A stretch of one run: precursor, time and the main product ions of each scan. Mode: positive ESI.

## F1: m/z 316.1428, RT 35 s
mz,intensity
150.066,42
173.043,31
196.092,100
259.878,40
269.037,38
292.158,26

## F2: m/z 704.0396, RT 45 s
mz,intensity
83.022,5
399.024,11
418.835,6
463.973,6
471.743,8
542.975,6
621.871,7
622.907,6
630.981,7
644.014,100
645.005,15
646.018,11
656.908,6
699.814,6

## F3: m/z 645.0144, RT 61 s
mz,intensity
90.977,23
175.038,20
463.968,15
467.745,18
470.811,20
488.862,17
506.791,19
514.809,12
576.861,13
580.688,26
606.911,17
622.813,20
624.043,18
645.018,100

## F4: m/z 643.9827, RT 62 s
mz,intensity
176.039,79
214.865,59
235.125,67
350.980,77
354.916,79
376.758,54
440.904,90
485.700,100
502.858,92
516.755,56
548.901,54
550.350,92
586.667,87
640.794,51

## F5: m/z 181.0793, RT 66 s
mz,intensity
97.967,38
135.067,20
138.074,59
141.954,46
145.928,39
159.971,100
177.983,39

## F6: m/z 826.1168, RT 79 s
mz,intensity
146.063,6
188.071,22
190.081,7
205.094,40
225.929,8
289.035,6
309.950,8
372.946,7
455.994,7
622.030,100
623.037,22
624.027,10
721.675,6
766.842,8

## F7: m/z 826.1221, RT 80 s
mz,intensity
188.071,14
189.072,9
205.093,29
249.066,6
380.939,6
455.984,5
475.991,5
540.022,6
622.027,100
623.036,10
624.031,5
644.013,16
645.019,6
705.863,7

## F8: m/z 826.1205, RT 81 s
mz,intensity
188.070,15
203.050,3
205.100,16
207.076,6
249.059,8
331.946,4
476.990,3
525.851,4
539.988,4
589.898,4
622.033,100
623.030,10
643.498,5
738.342,4

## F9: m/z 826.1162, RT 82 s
mz,intensity
124.037,6
164.921,5
170.970,7
188.070,11
203.053,9
205.099,24
206.099,7
207.116,4
246.126,5
416.962,5
605.626,4
622.030,100
623.030,8
759.921,5

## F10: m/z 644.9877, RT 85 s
mz,intensity
391.011,92
497.921,74
506.752,100
521.984,95
594.934,84
602.740,66
614.052,71
623.822,42

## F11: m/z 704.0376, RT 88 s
mz,intensity
83.020,14
337.064,4
422.885,6
497.753,6
546.839,6
551.747,5
578.925,5
581.721,4
600.819,4
602.021,5
644.011,100
645.018,23
650.010,5
656.948,5

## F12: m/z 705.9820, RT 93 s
mz,intensity
316.958,5
342.906,5
450.970,5
482.900,4
567.764,4
570.781,3
582.745,3
604.766,4
643.934,4
644.009,100
644.964,4
645.020,18
646.007,4
648.284,4

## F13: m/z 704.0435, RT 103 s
mz,intensity
84.080,5
88.108,5
521.952,4
563.859,5
567.924,5
616.772,3
621.916,4
627.891,4
644.012,100
645.022,27
648.166,3
669.013,3

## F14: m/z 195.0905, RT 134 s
mz,intensity
93.013,5
98.985,4
135.043,9
138.066,17
159.022,5
195.089,100

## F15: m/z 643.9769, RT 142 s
mz,intensity
342.757,53
394.854,53
436.883,42
466.944,36
478.899,39
514.696,36
526.756,100
540.891,38
554.739,61
558.608,61
564.901,45
579.683,47
583.878,45
640.963,85

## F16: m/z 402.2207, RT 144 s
mz,intensity
115.087,12
159.089,33
173.130,15
175.121,44
211.104,14
214.175,11
216.123,13
269.078,11
288.205,100
306.821,12
327.054,13
358.988,15
397.966,16
399.789,12

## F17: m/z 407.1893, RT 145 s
mz,intensity
116.072,12
147.074,9
158.966,8
159.091,7
288.201,13
303.077,11
346.978,8
349.181,6
357.870,5
368.712,9
405.189,5
405.263,9
407.189,100

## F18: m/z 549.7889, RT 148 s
mz,intensity
110.071,33
116.072,8
138.070,10
293.021,9
296.156,9
296.180,9
320.887,10
324.142,15
464.565,9
488.320,12
540.789,12
541.290,14
541.740,8
549.791,100

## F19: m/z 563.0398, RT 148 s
mz,intensity
187.147,9
208.893,4
232.984,12
273.035,10
293.016,100
294.012,18
295.011,10
311.041,4
328.987,6
401.880,6
430.025,6
496.111,6
521.468,6
556.078,5

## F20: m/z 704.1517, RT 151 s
mz,intensity
84.080,6
121.030,7
201.125,8
204.087,14
254.146,8
274.094,13
292.103,15
428.257,8
509.267,10
581.809,6
607.985,7
644.009,100
645.009,21
665.859,9

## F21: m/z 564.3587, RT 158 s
mz,intensity
177.112,75
202.879,62
337.711,47
345.092,53
408.012,40
409.004,65
462.268,43
509.897,50
521.932,42
535.999,45
548.291,50
548.334,45
552.483,42
564.357,100

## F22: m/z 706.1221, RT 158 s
mz,intensity
83.027,12
203.032,6
384.904,5
407.242,6
455.743,6
474.979,7
511.164,9
594.635,5
598.839,6
612.923,5
629.735,6
644.012,100
645.026,13
655.867,7

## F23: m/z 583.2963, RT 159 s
mz,intensity
197.125,14
206.927,10
368.967,8
371.049,10
377.962,9
392.240,10
396.972,8
518.936,9
525.288,12
532.733,10
539.216,8
558.020,9
558.057,10
583.297,100

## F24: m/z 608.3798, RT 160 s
mz,intensity
133.080,46
162.048,36
177.116,29
232.996,65
247.947,53
379.164,42
394.962,30
418.666,30
440.926,28
441.238,46
458.873,34
538.749,40
590.966,51
608.384,100

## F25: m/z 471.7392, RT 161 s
mz,intensity
86.096,100
132.101,100
138.064,46
165.083,43
175.037,51
185.049,33
249.100,37
296.156,49
324.142,49
333.980,48
361.441,43
376.425,49
459.496,52
464.192,36

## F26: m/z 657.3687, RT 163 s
mz,intensity
132.993,3
255.120,4
339.077,4
418.223,4
486.998,4
487.132,4
498.133,4
532.028,4
553.839,4
566.844,3
618.037,6
638.387,3
655.301,4
657.365,100

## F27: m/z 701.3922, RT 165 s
mz,intensity
158.962,4
193.127,5
250.063,4
257.924,5
322.894,6
512.874,4
536.800,5
568.647,5
572.916,4
574.956,7
589.124,4
644.011,49
645.021,9
701.391,100

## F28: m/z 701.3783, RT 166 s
mz,intensity
181.028,10
230.077,7
272.100,9
388.891,8
461.934,8
478.192,10
490.029,7
512.038,7
582.953,11
634.958,9
644.010,100
645.020,14
694.854,9
701.385,81

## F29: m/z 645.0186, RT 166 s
mz,intensity
129.096,64
185.091,79
296.122,64
390.869,64
461.682,64
464.965,100
486.015,62
525.236,83
557.057,81
564.964,79
567.070,72
575.783,72
617.232,57
628.192,62

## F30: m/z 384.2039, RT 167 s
mz,intensity
177.111,11
250.998,5
251.958,9
259.036,6
261.168,5
301.110,6
308.141,7
318.860,6
323.098,7
324.230,10
377.381,7
384.206,100

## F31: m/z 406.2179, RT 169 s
mz,intensity
247.077,4
261.046,5
289.173,4
296.214,6
325.978,5
338.998,5
344.994,7
360.848,8
364.905,5
365.048,6
372.967,5
381.076,5
404.127,5
406.220,100

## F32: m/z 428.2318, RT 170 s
mz,intensity
129.069,8
135.091,14
175.084,11
215.978,7
237.106,8
249.107,11
284.174,9
344.009,9
359.965,8
372.963,9
385.339,7
388.963,8
408.027,8
428.231,100

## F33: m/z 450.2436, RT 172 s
mz,intensity
128.108,10
135.004,13
221.145,15
234.055,11
254.912,13
274.137,12
276.160,30
323.226,9
348.050,10
369.168,10
404.711,9
417.240,10
439.254,19
450.250,100

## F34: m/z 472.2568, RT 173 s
mz,intensity
134.992,8
176.123,10
210.119,14
299.175,7
335.051,10
354.078,6
358.098,13
384.204,9
417.241,6
439.248,7
469.121,7
469.256,8
469.771,6
472.257,100

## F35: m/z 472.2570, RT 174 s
mz,intensity
142.940,8
188.104,7
199.133,6
249.108,7
255.070,6
297.173,10
325.057,7
344.953,8
358.926,7
364.886,7
417.252,9
462.773,6
469.756,13
472.258,100

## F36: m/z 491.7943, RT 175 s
mz,intensity
133.067,68
133.083,66
147.078,70
148.088,66
164.929,86
165.092,73
231.106,86
281.135,100
299.128,66
306.910,68
315.139,70
317.092,68
407.143,73
411.049,86

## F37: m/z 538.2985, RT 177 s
mz,intensity
89.060,11
109.023,12
120.084,10
188.111,14
200.102,12
217.007,12
224.148,12
327.206,14
360.949,15
432.229,13
432.796,11
509.919,11
527.312,21
538.302,100

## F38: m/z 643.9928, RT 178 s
mz,intensity
135.000,85
226.932,80
302.906,85
313.157,70
338.823,90
339.039,88
385.181,83
418.410,100
470.829,83
479.862,85
487.910,93
501.031,98
517.013,93
576.123,88

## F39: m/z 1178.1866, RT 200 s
mz,intensity
86.096,17
144.064,15
186.076,21
204.088,31
217.084,16
274.092,100
292.104,34
1162.827,16
1170.522,16
1170.894,18
1172.706,16
1173.614,15
1174.552,18
1175.069,19

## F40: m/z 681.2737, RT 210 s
mz,intensity
261.964,14
283.144,9
299.138,100
300.146,19
314.126,9
347.091,9
423.091,10
429.162,82
430.171,25
438.176,11
471.187,9
572.878,13
649.250,10
663.308,9

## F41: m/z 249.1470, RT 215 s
mz,intensity
95.085,7
174.043,7
188.923,6
197.018,9
247.162,6
249.147,100

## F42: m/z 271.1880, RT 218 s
mz,intensity
96.044,6
117.939,7
195.139,5
196.137,7
229.034,10
237.189,7
252.201,7
253.179,12
255.162,12
256.104,3
271.187,100

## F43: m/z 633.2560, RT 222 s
mz,intensity
189.106,5
197.079,6
273.126,5
299.097,6
299.140,24
300.141,17
317.107,6
400.161,8
439.154,7
454.194,5
474.138,5
529.024,5
552.122,6
633.255,100

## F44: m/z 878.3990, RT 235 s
mz,intensity
308.126,100
309.128,20
310.132,2
326.136,13
349.152,2
593.263,18
594.268,6
595.267,5

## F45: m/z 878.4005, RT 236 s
mz,intensity
124.041,3
161.036,4
308.126,100
309.130,26
326.132,20
398.220,3
593.264,20
594.261,10
595.270,5
733.993,5
796.409,3
869.401,4
869.916,3
874.004,4

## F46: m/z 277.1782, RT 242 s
mz,intensity
165.053,12
204.933,9
210.919,8
218.093,9
229.889,9
242.846,14
244.152,9
254.963,9
259.156,7
275.271,5
277.177,100

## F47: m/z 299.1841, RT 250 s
mz,intensity
97.067,7
121.098,8
163.143,7
190.057,8
217.051,8
230.126,11
233.895,11
252.267,7
274.846,8
276.931,10
292.833,10
297.205,7
297.240,6
299.182,100

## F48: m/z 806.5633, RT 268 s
mz,intensity
125.000,7
146.980,6
184.072,100
242.956,6
293.219,9
416.756,6
511.775,8
515.256,6
571.798,7
685.292,6
706.321,9
763.375,6
804.555,6
806.556,52

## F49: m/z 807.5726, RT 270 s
mz,intensity
184.074,100
186.080,7
210.123,5
272.178,5
280.884,5
557.272,4
557.937,5
600.976,4
611.116,5
665.525,5
691.921,4
698.590,4
804.539,4
807.572,19

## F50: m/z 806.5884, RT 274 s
mz,intensity
87.052,4
158.964,4
167.065,5
184.072,100
254.168,4
264.330,4
333.809,4
494.187,5
526.646,4
558.610,5
614.341,4
715.081,7
745.530,6
765.190,5

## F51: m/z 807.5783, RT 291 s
mz,intensity
184.073,100
185.075,6
209.016,2
807.575,23

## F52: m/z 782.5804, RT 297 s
mz,intensity
80.949,5
184.073,100
185.076,13
321.755,5
371.165,5
404.979,5
485.905,4
620.656,6
648.854,6
663.626,4
740.431,4
779.560,5
780.542,24
782.582,36

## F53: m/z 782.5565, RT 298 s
mz,intensity
162.909,4
178.991,4
184.073,100
185.072,11
263.998,3
295.919,4
426.522,5
437.171,3
518.698,4
599.493,3
623.492,4
676.953,4
778.533,8
780.553,8

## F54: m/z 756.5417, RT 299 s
mz,intensity
168.068,5
184.073,100
185.074,12
273.209,7
309.952,5
441.235,5
489.305,5
577.007,7
600.065,4
613.315,5
631.154,6
676.916,5
711.868,5
749.973,5

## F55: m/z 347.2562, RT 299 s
mz,intensity
123.113,7
183.996,10
200.017,7
217.062,8
239.054,6
241.106,6
302.012,8
313.232,8
315.710,6
327.283,10
345.159,6
345.240,4
347.258,100

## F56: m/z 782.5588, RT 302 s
mz,intensity
184.074,100
309.906,3
385.185,3
500.314,3
521.498,3
537.109,3
537.248,2
588.826,2
637.281,3
689.267,4
711.198,3
723.482,3
778.604,3
780.552,11

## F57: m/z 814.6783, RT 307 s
mz,intensity
104.104,5
183.868,4
183.944,5
184.074,100
186.077,4
187.076,5
449.325,5
501.483,6
528.307,4
646.983,4
651.405,6
721.199,5
811.448,8
812.538,4

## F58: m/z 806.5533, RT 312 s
mz,intensity
184.074,100
185.072,3
804.544,6

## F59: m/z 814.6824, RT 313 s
mz,intensity
184.031,4
184.074,100
185.076,9
185.109,2
421.249,2
525.088,3
535.127,3
581.335,2
635.296,2
675.979,2
740.432,2
797.684,3
812.576,2
814.685,12

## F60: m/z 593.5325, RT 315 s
mz,intensity
245.227,22
279.247,12
330.121,14
337.165,11
388.806,12
479.408,11
540.251,14
557.506,11
559.340,13
565.507,15
575.520,34
576.526,17
590.481,15
593.533,100

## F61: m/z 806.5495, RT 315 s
mz,intensity
184.073,100
185.075,6
621.470,2
745.481,3
804.555,12

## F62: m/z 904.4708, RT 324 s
mz,intensity
179.027,12
184.076,22
289.980,12
305.980,25
306.985,13
333.273,16
503.371,11
532.110,11
642.878,11
652.261,14
802.532,12
817.998,12
902.477,17
904.475,100

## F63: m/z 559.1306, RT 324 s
mz,intensity
80.947,5
189.007,4
207.031,5
297.095,5
300.061,8
301.061,4
301.208,11
312.292,4
356.073,6
357.071,6
373.097,10
426.298,4
462.705,5
559.133,100

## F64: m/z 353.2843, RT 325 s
mz,intensity
95.016,12
131.093,13
173.010,15
175.024,11
184.074,30
189.002,13
313.156,13
314.292,12
319.312,14
331.176,14
331.301,100
332.304,12
349.191,22
353.281,74

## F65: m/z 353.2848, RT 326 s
mz,intensity
97.050,12
98.974,12
113.078,10
117.074,17
181.065,10
184.073,11
187.150,10
192.170,11
223.213,10
245.080,10
292.161,10
313.288,22
331.307,100
338.340,10

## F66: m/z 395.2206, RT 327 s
mz,intensity
185.014,18
203.023,17
213.044,22
239.090,23
313.168,59
331.176,100
333.171,22
349.189,60
350.196,31
354.203,25
367.197,99
368.201,18
369.206,25
372.201,46

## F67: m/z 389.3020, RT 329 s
mz,intensity
184.980,5
241.021,5
254.821,7
256.148,7
306.253,8
328.822,6
330.296,8
342.184,5
351.277,10
389.303,100

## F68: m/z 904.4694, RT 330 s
mz,intensity
228.081,9
288.982,15
289.985,9
303.987,13
305.981,70
306.978,11
341.302,12
557.211,9
602.245,11
627.531,20
771.294,9
900.475,13
902.543,11
904.475,100

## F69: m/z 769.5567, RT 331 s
mz,intensity
88.048,12
184.075,46
185.078,13
341.304,17
363.166,11
416.698,12
600.453,10
625.524,11
627.415,11
627.531,100
628.538,23
629.550,23
766.537,25
767.523,14

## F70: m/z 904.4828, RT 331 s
mz,intensity
86.095,12
303.984,14
305.979,33
307.966,11
354.288,11
381.290,10
459.679,13
501.020,13
512.098,12
544.107,11
602.263,13
647.531,12
735.352,11
904.490,100

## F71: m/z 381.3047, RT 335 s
mz,intensity
83.086,93
123.040,62
206.995,45
281.129,71
293.142,57
304.163,48
323.130,71
324.263,100
338.334,50
340.193,86
347.332,60
362.299,83
379.003,55
379.729,38

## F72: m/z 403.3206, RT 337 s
mz,intensity
246.920,5
259.071,7
272.994,5
295.156,9
313.166,10
379.266,7
387.321,5
390.170,7
394.213,5
403.319,100

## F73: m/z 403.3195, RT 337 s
mz,intensity
107.880,8
171.131,8
238.190,8
245.043,8
282.284,14
293.204,13
313.282,9
338.987,7
358.694,7
377.232,9
380.248,9
390.267,15
399.793,10
403.318,100

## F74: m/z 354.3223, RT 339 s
mz,intensity
77.005,23
81.069,13
85.094,14
95.015,11
97.102,11
99.063,15
100.062,12
117.075,19
149.104,12
264.262,14
313.298,57
314.296,21
331.305,100
332.303,35

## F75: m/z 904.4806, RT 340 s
mz,intensity
80.948,19
283.020,14
303.990,11
305.981,95
353.298,10
369.358,10
478.319,9
627.564,11
892.830,10
901.521,10
901.707,10
902.481,17
902.525,12
904.478,100

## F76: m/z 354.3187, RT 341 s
mz,intensity
101.041,9
111.117,8
113.076,13
117.069,9
131.087,32
135.084,9
264.277,10
313.291,33
315.291,11
331.302,100
332.305,29
333.295,9
349.320,10
354.318,33

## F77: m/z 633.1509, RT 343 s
mz,intensity
223.062,3
225.064,2
285.013,3
287.009,5
297.082,3
356.075,4
357.070,8
371.098,4
372.101,10
373.105,9
374.101,4
431.089,3
583.523,3
633.151,100

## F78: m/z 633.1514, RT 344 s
mz,intensity
150.046,4
223.070,6
283.048,5
311.186,4
331.103,7
332.103,4
357.067,11
397.214,7
432.086,4
448.128,4
576.483,4
630.234,9
631.479,6
633.150,100

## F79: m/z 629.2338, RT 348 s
mz,intensity
245.156,10
268.827,10
283.114,8
286.011,13
331.102,100
332.118,14
343.102,31
344.174,8
344.250,8
352.801,8
372.101,10
429.156,8
581.234,8
629.239,44

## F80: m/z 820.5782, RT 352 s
mz,intensity
149.837,9
184.073,100
185.071,13
186.081,10
264.866,10
382.314,8
478.335,10
599.490,8
657.477,7
738.817,7
767.291,8
782.573,9
817.591,11
820.588,27

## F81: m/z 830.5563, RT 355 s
mz,intensity
86.089,7
184.074,100
185.021,8
185.078,10
235.092,7
645.484,10
646.502,7
647.507,42
648.493,21
747.029,8
771.495,53
772.520,9
828.550,11
828.719,11

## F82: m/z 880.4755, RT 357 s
mz,intensity
184.080,11
193.075,11
283.017,10
305.980,89
306.981,18
322.010,12
323.154,11
360.329,9
397.017,10
441.228,10
448.321,15
470.224,10
846.803,11
880.480,100

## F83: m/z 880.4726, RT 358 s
mz,intensity
184.075,15
242.910,6
296.867,10
305.975,52
416.708,7
434.812,6
575.476,6
599.884,6
630.910,6
669.080,6
740.700,9
833.201,8
878.497,7
880.472,100

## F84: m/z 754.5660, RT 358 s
mz,intensity
184.073,100
185.075,4
361.274,10
392.293,3
611.547,2
752.550,3

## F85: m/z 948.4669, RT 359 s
mz,intensity
184.070,29
190.903,10
289.016,10
305.980,13
425.023,10
446.710,13
460.047,11
597.492,10
721.477,13
780.556,100
781.547,29
782.591,12
804.570,12
948.472,10

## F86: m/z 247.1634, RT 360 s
mz,intensity
80.947,7
124.089,100
124.114,4
125.089,3
148.087,28
163.966,4
165.110,5
203.111,7
223.867,5
230.126,10
235.897,7
235.989,5

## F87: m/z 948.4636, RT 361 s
mz,intensity
324.998,14
597.406,12
598.489,11
604.565,11
606.596,11
721.467,25
723.490,14
725.032,11
780.549,100
781.556,60
782.565,43
786.520,13
805.578,14
935.507,11

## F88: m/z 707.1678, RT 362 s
mz,intensity
167.056,3
184.074,60
223.063,3
281.046,3
355.074,5
356.074,5
357.067,4
371.104,4
372.104,5
373.103,7
447.117,3
704.582,5
705.576,7
707.168,100

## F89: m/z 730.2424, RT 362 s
mz,intensity
184.074,100
185.071,3
190.904,3

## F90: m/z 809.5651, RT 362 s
mz,intensity
184.074,100
185.076,5
805.541,3
806.563,7
807.561,3

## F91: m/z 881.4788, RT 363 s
mz,intensity
169.123,9
184.068,12
305.980,100
306.983,17
360.776,14
399.218,10
478.330,11
526.335,11
754.476,9
794.521,9
809.672,11
833.060,10
878.499,20
881.476,43

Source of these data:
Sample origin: Homo sapiens
Mass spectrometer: maXis
Study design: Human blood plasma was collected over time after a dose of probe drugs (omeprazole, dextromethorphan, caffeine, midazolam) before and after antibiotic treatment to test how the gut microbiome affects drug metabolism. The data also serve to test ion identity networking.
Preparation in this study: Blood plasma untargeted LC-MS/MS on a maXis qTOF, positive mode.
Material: blood plasma
Clinical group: before antibiotics
Time: 005 min after dosing
Method: LC-MS/MS positive mode maXis
Treatment: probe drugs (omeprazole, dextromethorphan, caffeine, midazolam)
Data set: INN - Drug Metabolism Blood
Tags: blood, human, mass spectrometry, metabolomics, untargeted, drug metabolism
